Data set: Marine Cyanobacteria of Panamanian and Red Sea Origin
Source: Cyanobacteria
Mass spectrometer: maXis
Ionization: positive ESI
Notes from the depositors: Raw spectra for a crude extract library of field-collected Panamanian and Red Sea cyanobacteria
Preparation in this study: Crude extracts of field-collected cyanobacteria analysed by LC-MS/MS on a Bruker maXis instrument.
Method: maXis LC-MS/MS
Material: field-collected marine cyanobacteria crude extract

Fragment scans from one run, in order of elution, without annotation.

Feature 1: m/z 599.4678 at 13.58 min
major (>20%):
599.4656 321.1672
moderate (5-20%):
597.4487 597.3105 322.1728
minor (<5%):
597.6092 597.5272 596.6053 596.4117 323.1746 311.2959 253.9829

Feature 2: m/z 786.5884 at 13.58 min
major (>20%):
786.5867 784.5662 729.5284 677.4237 617.4025 279.0866 235.0946
moderate (5-20%):
731.5306 730.5308 679.4324 678.4293 675.4670 674.4599 673.4530 672.4460 618.4020 565.3041 561.3393 553.2811 506.2849 505.2785 487.2618 353.1643 305.1775 298.1076 297.0996 280.0878 262.0834 261.0723 251.0898 233.0814 207.1051 189.0907 171.0923 123.0406 121.0269

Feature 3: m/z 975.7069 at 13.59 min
major (>20%):
975.7026 973.6957 972.6716 971.6652
moderate (5-20%):
972.8536 970.6477 915.7316 914.6534 913.6715 911.6578 861.5569 356.1842 352.1081 351.1086 305.0980 279.1041 235.1021 194.1291 158.1523
minor (<5%):
400.1818

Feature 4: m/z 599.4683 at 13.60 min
major (>20%):
599.4649 321.1671
moderate (5-20%):
322.1709
minor (<5%):
597.4507 597.3044 497.1519 340.3586 323.1751 321.0953 316.9544 235.1383 177.8031 112.0518 96.0452 46.9719

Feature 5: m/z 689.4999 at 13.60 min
major (>20%):
689.4979 579.3829 577.3720
moderate (5-20%):
687.7653 687.6271 687.5081 686.6354 686.5810 686.4871 686.4129 686.3735 629.4590 580.3779 578.3703 472.2705 467.2619 466.2475 465.2445 353.1144 285.1968 135.0806 122.0945
minor (<5%):
686.9861 686.5606 685.9941 517.3411 319.2386 240.0599 195.0691

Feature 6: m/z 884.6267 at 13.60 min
major (>20%):
884.6183
moderate (5-20%):
882.5797 881.5635 825.6013 824.5970 712.4803 610.2745 609.2734 608.2925 607.2890 606.2795 600.3600 595.4163 592.2676 591.2716 559.2305 546.2759 533.2518 392.1769 374.1561 328.1567 302.1740 123.1009
minor (<5%):
722.5394 568.3157 550.2410 549.2482 531.2337 449.2369 356.1735 296.0662 284.1556 171.0867 118.1191 117.0731 96.0900

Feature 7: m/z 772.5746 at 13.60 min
major (>20%):
772.5731 391.2829 335.2164
moderate (5-20%):
770.5505 660.4359 597.4493 575.4249 540.2990 539.2979 533.2797 519.3693 516.2340 515.2310 511.2734 487.2535 476.3289 392.2855 336.2242 297.1016 280.0964 267.1566 262.2426 222.1581 207.1351
minor (<5%):
279.1619 265.0639

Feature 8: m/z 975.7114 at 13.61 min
major (>20%):
975.6984 973.6928 972.6771 971.6644
moderate (5-20%):
973.9710 973.5566 914.6701 913.6669 912.6854 862.5673 861.5637 534.3720 449.2015 448.1959 425.1810 420.2102 418.1959 401.1884 374.2071 351.1061 333.0927 315.0874 305.0944 289.1433 289.1103 201.0983 190.1244 141.0864 122.0977
minor (<5%):
913.7764 859.5865 801.5563 354.1738 287.0821

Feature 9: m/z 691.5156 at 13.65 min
major (>20%):
691.5110 689.4942
moderate (5-20%):
688.6464 580.3915 579.3853 577.3654 467.2626
minor (<5%):
689.6461 689.6019 688.5149 688.4377 687.6114 687.5536 635.4441 585.4548 582.3967 581.3873 578.3708 567.5759 546.4418 533.3809 523.3167 521.3790 492.2643 470.3366 466.2520 465.2440 449.2479 391.2204 354.1323 353.1138 242.0936 229.2142 225.1485 169.0462 140.0537

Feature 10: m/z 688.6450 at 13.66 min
major (>20%):
686.6279 686.5121 686.4455 685.4933 580.3899 579.3846 577.3745 467.2603 465.2463
moderate (5-20%):
685.6043 685.3658 578.3710 468.2674 466.2577 421.2452 404.2653 403.2552 353.1221 315.1416 241.0688 221.0506 207.1033 169.0978 169.0533 119.0830

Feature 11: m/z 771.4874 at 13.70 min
major (>20%):
771.4832 515.2463
moderate (5-20%):
769.5795 768.5737 767.7111 534.2525 533.2523 517.2452 516.2471 489.2459 487.2510 415.2917 335.2197 313.2687 297.0946 280.0897 279.0782 207.0960 189.0882 165.1278
minor (<5%):
769.6495 767.5742 665.4995 596.4200 519.3630 368.2041 311.2851

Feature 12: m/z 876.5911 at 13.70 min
major (>20%):
876.5867 874.6534 873.6398 620.2906 619.2865 559.2673 324.1132 323.1138 305.1027 287.0924 277.1039 259.0949 146.1196
moderate (5-20%):
875.0120 873.5125 872.5872 837.5367 817.5921 816.5734 815.5622 763.5133 735.8472 596.3036 593.2620 560.2787 531.2802 379.1848 326.1106 306.1028 295.1163 245.0795 241.0856 221.0814 210.1265 199.0784 162.0524

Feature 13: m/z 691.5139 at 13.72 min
major (>20%):
691.5085 689.4981 579.3862 577.3734 465.2420
moderate (5-20%):
689.6376 688.6376 687.6182 580.3890 578.3755 533.3784 476.4409 467.2608 466.2456 449.2505 353.1274
minor (<5%):
688.5481 687.5160 667.7731 645.4579 634.4481 633.4435 542.8420 523.3194 500.3997 477.4531 448.2328 447.2294 409.1867 403.2412 354.1238 334.2033 309.1606 208.1709 149.9819

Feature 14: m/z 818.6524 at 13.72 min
major (>20%):
818.6509 816.5657 815.6465 815.5766 814.5678 550.4083 536.2729 535.2668
moderate (5-20%):
816.6479 816.0798 815.5091 815.0662 778.1638 707.5190 706.5298 662.5352 660.5168 595.4022 594.3906 565.4534 551.4119 537.2661 534.2591 525.7689 507.2762 504.4032 492.2335 464.2691 439.2831 436.2841 407.2596 403.0905 308.1467 235.1629 163.0770 61.0777

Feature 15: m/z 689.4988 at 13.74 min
major (>20%):
689.4943 578.3723 577.3719 465.2464
moderate (5-20%):
687.6306 686.6288 580.3896 579.3864 476.4436 466.2487 105.0707
minor (<5%):
687.5316 687.4918 686.8206 686.5328 686.4226 679.1719 633.4210 533.3792 468.2670 467.2471 448.2283 447.2299 442.3769 421.2552 404.2496 356.8099 353.1251 286.1939 241.0746 235.1234 207.1393 162.0868 140.0515 139.0984 125.1329

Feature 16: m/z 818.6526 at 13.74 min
major (>20%):
818.6519 815.5786 814.5707 537.2724 536.2702 535.2693
moderate (5-20%):
816.5720 815.0853 708.4733 707.5227 706.5241 705.4503 664.5268 662.5392 610.5170 594.3917 551.4136 550.4085 548.3979 538.2723 534.2522 504.4008 461.2350 438.2833 437.2756 435.2337 393.2819 392.2770 346.2747 334.1303 324.1427
minor (<5%):
816.5059 816.4250 735.5045 561.2802

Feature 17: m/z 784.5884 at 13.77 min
major (>20%):
729.5278 617.3983 297.0959 279.0875 261.0756
moderate (5-20%):
784.5779 782.6981 782.6287 781.6938 781.6493 781.5292 780.5261 733.4894 707.5550 677.4229 674.4597 673.4581 672.4382 618.4056 595.4142 522.7953 505.2740 417.2958 403.2823 353.1577 280.0883 251.0928 233.0808 223.0960 215.0699 205.0898 187.0744 175.0704 109.1031
minor (<5%):
149.1015 122.0959

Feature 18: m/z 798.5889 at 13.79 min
major (>20%):
798.5854 686.4628
moderate (5-20%):
796.5637 795.5947 794.4954 687.4762 575.3427 574.3295 238.1367 204.2470 167.1429
minor (<5%):
688.4651 518.2700 467.2785 462.1980 399.2281 267.0927 146.1163

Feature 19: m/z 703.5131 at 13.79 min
major (>20%):
703.5096
moderate (5-20%):
701.5491 701.4036 700.5815 699.6302 645.5078 592.4005 591.3814 520.3588 479.2671 423.1882 367.1258 363.3233 277.1820 215.0637 211.1399 140.0561 139.0599
minor (<5%):
533.3730

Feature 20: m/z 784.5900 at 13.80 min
major (>20%):
729.5298 297.0958 279.0860 233.0808
moderate (5-20%):
784.5822 782.6951 782.6525 781.6963 781.6304 742.2171 708.5528 707.5549 677.4227 672.4427 617.3998 595.4084 572.4650 555.3643 527.3298 505.2833 465.2838 353.1627 335.1543 298.0959 283.2617 280.0900 261.0723 260.0213 251.0923 235.1355 215.0731 205.0869 187.0749 176.0810 122.0969 107.0912

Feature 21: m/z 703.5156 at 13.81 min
major (>20%):
703.5114 591.3898
moderate (5-20%):
592.3912 480.2655 479.2612
minor (<5%):
701.5540 701.5189 700.6775 646.5673 645.5139 594.3887 593.3953 535.3249 519.2695 462.2568 461.3198 461.2501 405.2097 374.2130 368.1446 349.1289 325.2106 279.1982 261.2165 181.1099 164.0923

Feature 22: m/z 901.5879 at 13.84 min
major (>20%):
901.5833 624.2863 623.2838 606.2813 605.2794
moderate (5-20%):
899.8485 899.5681 898.6734 897.5820 626.3206 625.3057 622.2759 621.2401 619.2888 607.2764 594.5493 591.2637 576.2894 559.2794 559.2253 550.2493 550.2203 549.2507 548.2402 533.2818 532.2384 531.2379 521.2539 503.2464 436.1824 246.1616 217.1021 129.0294
minor (<5%):
551.2585

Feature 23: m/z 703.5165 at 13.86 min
major (>20%):
703.5123 591.3874
moderate (5-20%):
592.3901 479.2622
minor (<5%):
701.5567 648.4491 647.4495 593.3942 517.3118 481.2697 480.2653 462.2525 461.2491 391.2802 368.1371 367.1360

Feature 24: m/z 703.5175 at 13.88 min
major (>20%):
703.5133
moderate (5-20%):
592.3911 591.3878 479.2622
minor (<5%):
701.5289 648.4540 593.3931 535.3228 517.3217 480.2663 461.2531 367.1381 349.1252

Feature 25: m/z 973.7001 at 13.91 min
major (>20%):
973.6954 351.1073
moderate (5-20%):
971.6914 970.6370 913.6772 903.5695 834.3109 801.5492 448.2141 416.2281 333.0979 305.1022 264.1556 199.1154 146.1392 146.1195 113.0712
minor (<5%):
971.5530 911.6604 445.2527

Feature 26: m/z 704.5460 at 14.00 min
major (>20%):
704.5436 702.5379 701.5295 350.1576 322.1657
moderate (5-20%):
702.4183 701.3990 663.4558 592.3965 591.3912 574.4242 551.3184 495.2737 480.3067 479.2609 462.2917 461.2610 434.2922 388.2794 368.1641 351.1650 332.1496 304.1512 286.1447 276.1663 268.1340 263.1279 245.1191 228.0953 227.1143 226.1207 209.1504 201.1351 190.1260 188.1071 124.0737

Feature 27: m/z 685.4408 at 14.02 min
major (>20%):
685.4383
minor (<5%):
685.3686

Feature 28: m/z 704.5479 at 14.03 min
major (>20%):
704.5414 701.5403 462.2839 323.1716 322.1640 304.1538 286.1424
moderate (5-20%):
702.5315 701.3994 664.4534 663.4532 647.4590 593.3954 592.3767 591.3862 552.3577 551.3292 496.2680 495.2652 480.2715 479.2679 463.2888 440.2187 435.3032 434.2901 350.1590 276.1583 258.1503 256.2287 247.1297 245.1169 235.1326 226.1364 217.1175 191.1270 190.1216

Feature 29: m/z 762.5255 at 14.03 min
major (>20%):
664.4570 663.4557 607.3927 551.3288 496.2717 495.2643 439.2025
moderate (5-20%):
762.5294 760.5652 760.5162 759.5944 759.5005 725.3734 709.3511 665.4550 648.4413 609.3895 608.3895 553.3397 552.3329 551.3887 511.3688 497.2734 496.3204 478.2968 471.5327 440.2169 289.1081 241.8216 102.1280 101.0711 100.0740

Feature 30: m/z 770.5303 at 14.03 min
major (>20%):
108.0801
moderate (5-20%):
768.4960 767.6508 767.6118 728.3932 727.3686 726.3754 725.3824 685.4375 663.4479 607.4022 551.3232 110.0825 109.0801
minor (<5%):
687.4459 496.2687

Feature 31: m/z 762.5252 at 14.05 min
major (>20%):
664.4608 663.4537 551.3290 495.2639
moderate (5-20%):
762.5167 725.3652 666.4606 665.4537 608.3964 607.3861 553.3405 552.3307 496.2670 440.2038 439.2013 102.1269 100.0759
minor (<5%):
760.5888 760.5422 759.5726 727.3566 726.3741 664.6083 649.4708 554.3454 498.2687 497.2695 384.1428 383.1417 101.0743

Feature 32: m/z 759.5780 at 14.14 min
major (>20%):
759.5726 648.4531 647.4482
moderate (5-20%):
663.4474 649.4794 536.3248 535.3206 519.2715 517.3245 423.1953 215.1404 94.0640
minor (<5%):
756.5197 715.4050 693.4518 664.4509 650.4624 650.4157 537.3321 495.2692 377.7391 184.0724 122.0999 97.0740

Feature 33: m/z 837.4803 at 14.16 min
major (>20%):
837.4775 583.2535
moderate (5-20%):
584.2590 481.3118 329.0241 173.0793 172.1158
minor (<5%):
835.4647 834.4822 833.4802 833.4422 767.4760 587.4113 585.4371 585.2576 583.3553 582.2475 581.2471 561.2545 509.2198 508.2023 507.2114 498.9139 463.3107 430.9016 362.9225 288.9989 270.9836 262.2707 230.9927 226.9515 194.9859 175.1279 146.9792

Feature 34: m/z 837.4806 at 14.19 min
major (>20%):
837.4738
moderate (5-20%):
834.4758 677.4065 617.5387 584.2532 583.2473 583.1922 581.2404 353.2667 226.9538
minor (<5%):
835.4530 746.4954 587.3854 507.1926 439.5399 329.0445 313.2832 302.2094 301.2080 291.1590 172.0931 163.1100 149.9258
